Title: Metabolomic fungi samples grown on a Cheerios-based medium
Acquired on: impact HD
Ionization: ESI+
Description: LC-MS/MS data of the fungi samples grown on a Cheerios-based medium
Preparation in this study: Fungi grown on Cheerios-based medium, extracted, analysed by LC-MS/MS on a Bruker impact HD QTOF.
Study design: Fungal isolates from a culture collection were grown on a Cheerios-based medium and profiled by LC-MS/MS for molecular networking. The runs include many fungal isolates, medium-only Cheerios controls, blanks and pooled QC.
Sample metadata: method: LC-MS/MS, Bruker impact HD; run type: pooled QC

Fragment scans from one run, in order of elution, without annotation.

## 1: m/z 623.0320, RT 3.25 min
209.0770 57
287.9496 50
289.9465 57
329.9589 50
331.9520 53
333.9541 56
351.9586 54
353.9617 52
373.9619 70
393.9716 159
395.9709 57
413.9726 121
415.9695 178
455.9886 200
457.9814 50
475.9937 239
477.9896 386
540.0054 966
541.0085 107
558.0179 406
623.0320 999

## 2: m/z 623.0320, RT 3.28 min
289.9445 77
290.9280 55
323.1464 45
331.9548 55
351.9617 44
353.9561 37
393.9699 125
413.9763 92
414.9679 36
415.9736 99
455.9900 191
457.9776 85
475.9953 159
477.9915 301
478.9893 56
540.0068 831
541.0081 55
558.0178 317
559.0236 53
623.0325 999

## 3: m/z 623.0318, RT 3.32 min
125.9921 36
245.9363 36
289.9394 74
323.1485 62
331.9541 96
351.9575 48
353.9596 49
393.9710 104
413.9666 39
415.9727 111
455.9888 162
475.9939 154
477.9907 324
478.9882 36
540.0059 812
541.0095 109
558.0191 280
559.0262 39
623.0314 999

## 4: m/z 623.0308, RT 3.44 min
181.0828 41
209.0780 54
269.9372 36
289.9496 43
323.1512 35
329.9586 47
331.9535 68
345.1563 34
351.9656 53
393.9702 200
413.9826 101
415.9700 83
455.9875 173
457.9824 45
475.9932 214
477.9898 262
478.9927 35
540.0045 727
541.0126 86
558.0168 238
559.0166 34
623.0323 999

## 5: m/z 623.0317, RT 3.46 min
123.0410 43
137.0576 53
181.0829 42
209.0827 44
269.9364 40
287.9502 38
289.9435 61
290.9258 43
331.9535 95
391.9704 41
393.9694 112
411.9846 39
413.9753 170
415.9722 138
455.9891 203
475.9936 246
477.9879 297
478.9823 59
540.0061 817
541.0132 88
558.0192 275
623.0319 999

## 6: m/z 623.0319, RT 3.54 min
123.0393 41
137.0594 53
209.0759 44
211.0963 43
287.9496 40
289.9465 48
331.9538 126
351.9603 85
353.9529 43
393.9698 164
413.9778 121
415.9732 122
455.9882 164
457.9857 47
475.9932 225
477.9910 319
478.9770 40
540.0072 776
541.0062 86
558.0170 294
559.0189 43
623.0337 999

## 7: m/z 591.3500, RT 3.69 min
117.0692 25
137.0586 23
191.0843 27
233.1334 166
234.1352 46
278.1906 999
279.1944 181
280.1990 32
295.1149 21

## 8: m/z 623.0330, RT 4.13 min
123.0430 53
123.0822 33
137.0585 35
209.0774 45
289.9413 39
311.9478 40
323.1433 38
331.9536 59
351.9662 50
365.1939 47
393.9687 142
413.9801 124
415.9726 67
455.9875 130
457.9886 50
475.9959 106
476.9999 39
477.9908 253
540.0067 737
541.0077 110
558.0145 222
623.0350 999

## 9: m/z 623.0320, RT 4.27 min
181.0855 53
209.0779 54
287.9536 50
289.9442 87
331.9546 97
333.9502 45
351.9626 68
353.2289 62
353.9558 55
393.9722 159
411.9811 49
413.9794 128
415.9706 151
455.9900 213
457.9846 51
475.9958 153
477.9911 279
540.0058 999
541.0082 78
558.0172 237
621.4308 53
623.0322 928

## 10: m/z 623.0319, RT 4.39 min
123.0425 54
137.0584 48
193.0839 52
209.0764 60
237.1062 52
289.9426 91
323.1447 52
331.9550 66
351.9614 69
393.9702 132
411.9770 43
413.9774 83
415.9717 89
455.9906 111
457.9871 46
475.9918 150
477.9879 276
540.0057 741
541.0082 156
558.0193 259
621.4153 82
623.0349 999

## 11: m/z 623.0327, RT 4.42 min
289.9438 23
290.9267 24
309.9483 23
331.9550 56
336.1221 999
337.1237 209
338.1271 37
351.9585 24
393.9717 82
413.9774 38
415.9716 41
455.9857 55
457.9876 26
475.9916 67
477.9912 126
540.0054 332
541.0115 29
558.0157 129
559.0274 22
621.4193 47
623.0329 391

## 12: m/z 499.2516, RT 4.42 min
268.0975 999
269.1009 184
270.1015 22
286.1089 50
287.1089 26
327.0852 84
328.0854 21
333.1139 23
340.1032 37
341.1006 543
342.0468 33
342.1017 142
343.0999 64
358.0402 25
360.0391 21
368.0769 21
370.0732 329
371.0771 75
386.0698 191
387.0720 46
388.0743 21
414.1016 29

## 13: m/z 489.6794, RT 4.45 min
268.0967 118
305.0818 23
314.0873 122
319.0983 94
328.1033 324
329.1044 29
333.1140 381
334.1157 42
342.1187 999
343.1212 112
344.1150 25
388.1066 31
489.6796 133

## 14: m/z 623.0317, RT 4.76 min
97.0663 49
137.0563 65
179.1029 45
195.0995 49
209.0791 52
237.1125 45
287.9501 60
293.1367 51
329.9600 48
331.9555 75
351.9583 63
393.9716 144
413.9775 81
415.9727 107
455.9859 192
475.9961 150
477.9904 265
478.9932 52
540.0069 790
541.0095 83
558.0145 258
623.0316 999

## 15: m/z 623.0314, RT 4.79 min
137.0600 55
237.1094 50
291.9426 71
293.1331 48
307.1488 46
309.9509 48
311.9486 51
323.1516 49
331.9519 108
335.1456 42
351.9590 71
393.9686 169
413.9787 104
415.9735 123
455.9867 160
475.9980 100
477.9885 233
540.0062 935
541.0080 120
558.0148 300
621.4102 46
623.0311 999

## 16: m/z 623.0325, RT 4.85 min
123.0427 70
125.9904 49
137.0569 49
195.0656 65
209.0800 52
237.1066 54
281.1011 200
331.9524 83
351.9582 47
367.1415 76
393.9723 197
413.9727 119
415.9720 93
453.1719 48
455.9863 114
475.9921 129
477.9890 289
539.2056 55
540.0051 817
541.0086 73
558.0172 317
623.0308 999

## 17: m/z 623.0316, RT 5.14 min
123.0434 54
137.0579 86
181.0844 96
237.1113 80
267.1197 61
285.1328 62
291.9418 92
329.9582 58
331.9523 133
371.9713 56
373.9610 66
393.9714 196
413.9743 154
415.9727 108
455.9841 200
457.9754 69
475.9983 246
477.9890 275
540.0053 999
541.0074 133
558.0158 332
623.0311 994

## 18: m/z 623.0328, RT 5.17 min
123.0437 72
193.0842 70
204.9736 59
209.0786 79
253.1457 62
274.9330 65
277.1459 60
289.9428 65
309.1704 62
331.9592 92
333.9469 74
393.9740 172
413.9810 134
415.9724 140
455.9903 138
475.9955 221
477.9906 372
478.9878 71
540.0057 967
541.0021 71
558.0151 275
623.0318 999

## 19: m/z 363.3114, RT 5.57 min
85.0648 25
89.0603 111
119.0871 23
122.0978 26
123.0807 41
123.1165 30
133.0883 48
137.0611 23
137.0951 24
137.1287 28
145.1033 23
149.0247 32
151.0996 29
153.0542 23
163.0768 27
171.0934 22
193.0840 30
195.1230 25
307.1544 34
361.2724 999

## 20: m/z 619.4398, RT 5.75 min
109.1032 6
113.0619 5
123.0409 11
123.0801 9
137.0587 9
181.0826 11
197.0790 10
209.0807 10
279.1618 6
289.9426 7
329.1599 15
337.1249 8
393.9714 16
413.9803 10
415.9726 8
455.9897 16
475.9939 16
477.9865 24
540.0063 81
541.0064 10
558.0143 31
619.4402 999

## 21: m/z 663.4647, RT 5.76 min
123.0411 239
123.0804 91
137.0565 132
163.0735 83
181.0857 189
193.0807 102
195.0984 140
197.0811 108
209.0748 95
255.1181 80
281.1382 58
293.1368 101
307.1887 59
323.1548 64
327.1864 64
329.1582 80
341.1587 72
361.1961 63
365.1888 56
385.1821 77
661.4598 82
663.4652 999

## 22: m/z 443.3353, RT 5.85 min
99.0443 16
107.0874 15
111.0801 23
123.0423 61
123.0800 28
137.0584 19
137.0962 18
153.0926 20
177.0952 18
179.0653 23
180.1105 15
181.0839 28
193.0834 35
197.0764 17
209.0784 17
223.0967 29
237.1113 28
237.1466 16
255.1201 35
313.1678 23
441.3191 20
443.3358 999

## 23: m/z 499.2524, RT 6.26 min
99.0440 220
121.0630 326
123.0411 999
123.0802 215
137.0574 400
177.0873 245
179.0701 288
181.0830 743
183.0625 351
195.0994 584
197.0793 533
209.0796 309
223.0937 364
237.1113 553
251.1286 300
251.1591 319
253.1038 296
255.1185 350
293.1379 319
295.1537 336
369.1927 220
499.2557 256

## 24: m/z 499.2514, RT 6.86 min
121.0640 294
123.0420 999
137.0582 437
177.0866 384
179.0698 450
181.0835 848
183.0638 407
193.0818 328
195.1007 668
197.0786 627
209.0795 447
237.1119 617
251.0917 282
251.1268 352
253.1056 283
253.1420 303
255.1208 514
279.1225 333
295.1532 369
311.1442 327
325.1631 293
499.2467 321

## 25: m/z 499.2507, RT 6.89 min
121.0629 225
123.0419 999
137.0572 296
165.0509 198
179.0696 403
179.1039 181
181.0845 640
183.0598 242
193.0848 285
195.0994 444
197.0780 269
209.0774 405
223.0961 466
237.1112 484
251.1261 245
253.1084 176
255.1205 398
283.1146 238
295.1496 313
369.1892 222
497.2690 187
499.2548 197

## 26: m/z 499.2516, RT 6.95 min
121.0612 401
123.0420 999
123.0809 411
137.0583 476
179.0678 663
179.1045 390
181.0844 680
193.0847 566
195.0992 780
197.0789 473
209.0772 354
221.1155 315
223.0957 467
237.1112 726
251.1271 402
253.1043 448
255.1214 654
267.1232 362
295.1512 622
307.1550 330
309.1689 441
499.2491 353

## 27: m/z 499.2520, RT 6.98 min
123.0420 999
137.0572 714
163.0706 327
165.0523 316
177.0889 395
179.0686 300
181.0833 957
193.0856 419
195.0994 431
197.0780 466
209.0798 296
211.0946 360
221.1169 301
223.0962 549
237.1117 723
238.1096 282
251.1259 565
253.1066 430
255.1212 655
295.1523 456
311.1456 314
497.2597 303

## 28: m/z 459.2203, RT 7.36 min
121.0659 50
123.0418 292
137.0569 181
138.0669 58
165.0541 130
179.0706 69
179.1041 85
181.0846 137
183.0636 207
193.0821 87
195.0983 60
197.0789 119
207.1049 65
209.0788 47
211.0960 59
253.1060 54
255.1224 202
269.1344 156
403.2863 51
457.2260 47
457.3501 999
459.2246 75

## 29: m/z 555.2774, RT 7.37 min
123.0418 999
137.0561 608
179.0685 482
181.0842 799
193.0839 308
195.1000 419
209.0798 519
221.1147 287
223.0953 294
235.1301 279
237.1091 589
239.0893 279
253.1034 293
253.1393 318
255.1228 347
267.1210 422
295.1202 331
295.1502 404
309.1311 295
311.1480 434
313.1590 446
553.2854 343

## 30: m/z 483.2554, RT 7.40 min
121.0629 345
123.0414 985
137.0572 554
165.0528 313
177.0881 328
179.0689 534
181.0818 956
193.0823 427
195.0977 567
209.0797 421
223.0951 577
235.1323 620
237.1114 999
239.0909 327
251.1275 405
255.1235 312
267.1226 336
291.1561 295
295.1505 355
351.1812 357
481.2511 412
483.2598 431

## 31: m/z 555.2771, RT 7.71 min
123.0414 999
137.0573 452
181.0832 831
193.0838 363
195.0981 765
197.0790 390
207.1003 257
209.0785 392
223.0922 350
237.1101 782
239.1244 274
251.1259 542
253.1052 326
253.1407 318
255.1180 269
265.1096 291
267.1188 403
281.1378 278
295.1129 317
295.1532 610
311.1444 398
313.1658 323

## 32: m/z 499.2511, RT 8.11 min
121.0625 233
123.0415 999
137.0576 501
179.0673 354
179.1051 259
181.0840 746
193.0860 395
195.1003 585
197.0787 627
209.0799 314
223.0948 334
235.1308 399
237.1116 542
251.0912 253
251.1282 245
255.1223 639
295.1534 356
309.1673 287
367.1686 292
497.2376 248
497.2638 233
499.2549 322

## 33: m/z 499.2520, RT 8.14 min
121.0638 260
123.0425 999
124.0485 271
137.0592 452
163.0755 236
179.0691 228
179.1041 292
181.0848 724
183.0627 362
195.0977 568
209.0786 298
223.0953 410
235.1326 252
237.1111 385
251.1271 298
253.1064 290
255.1213 485
267.1188 239
295.1523 462
369.1937 260
497.2715 219
499.2539 250

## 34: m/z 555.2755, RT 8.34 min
121.0627 262
123.0408 999
137.0577 418
163.0721 254
177.0874 340
181.0833 744
193.0837 343
195.0983 595
197.0781 476
209.0790 403
235.1289 316
237.1100 832
251.1280 302
253.1048 313
253.1407 303
255.1200 429
267.1196 341
295.1498 498
309.1364 254
311.1463 292
313.1615 306
555.2808 353

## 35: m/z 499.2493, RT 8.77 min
123.0415 999
137.0565 468
177.0884 226
179.0663 209
181.0837 679
183.0632 238
193.0828 276
195.1005 349
197.0795 294
209.0797 365
223.0909 286
237.1077 699
251.1208 201
253.1050 209
253.1428 286
255.1205 643
269.1393 214
293.1388 209
295.1510 389
497.2322 233
497.2727 250
499.2475 270

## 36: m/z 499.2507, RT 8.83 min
121.0609 274
123.0421 984
137.0584 539
179.0681 700
179.1069 280
181.0866 600
193.0845 361
195.0987 604
197.0777 333
209.0790 525
223.0925 410
235.1319 444
237.1107 521
239.0874 257
251.1237 346
253.1415 271
255.1203 999
293.1406 280
295.1538 393
309.1683 342
311.1485 297
369.1844 384

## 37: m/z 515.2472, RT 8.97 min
121.0624 343
123.0408 999
137.0580 448
179.0672 275
181.0843 710
183.0635 298
193.0848 346
195.1009 416
197.0782 434
209.0787 400
211.0953 292
223.0942 377
237.1093 807
251.1240 520
255.1212 513
267.1219 351
269.1347 321
271.1166 283
311.1468 280
325.1632 284
383.2076 278
513.2646 300

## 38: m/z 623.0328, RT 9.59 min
125.9911 43
287.9476 42
289.9451 37
290.9283 40
291.9414 53
329.9603 38
331.9546 120
352.9509 38
393.9705 123
395.9837 49
413.9807 150
415.9710 72
416.9711 37
455.9893 119
457.9797 94
475.9906 113
477.9901 311
478.9879 69
540.0057 825
541.0059 88
558.0175 313
623.0326 999

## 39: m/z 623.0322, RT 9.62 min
125.9897 45
269.9358 53
329.9502 38
331.9533 99
351.9648 54
352.9474 43
371.9659 36
373.9681 41
393.9706 119
413.9768 127
415.9716 120
455.9825 54
457.9816 56
475.9964 162
477.9915 322
478.9916 43
494.0001 43
540.0051 748
541.0035 107
558.0170 326
623.0331 999

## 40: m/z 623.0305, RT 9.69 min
289.9434 43
329.9575 40
331.9557 54
333.9521 46
351.9590 34
373.9645 37
393.9729 178
413.9774 77
415.9695 126
455.9881 114
457.9809 51
475.9890 180
477.9901 263
540.0048 828
541.0043 92
558.0138 280
559.0226 47
623.0327 999
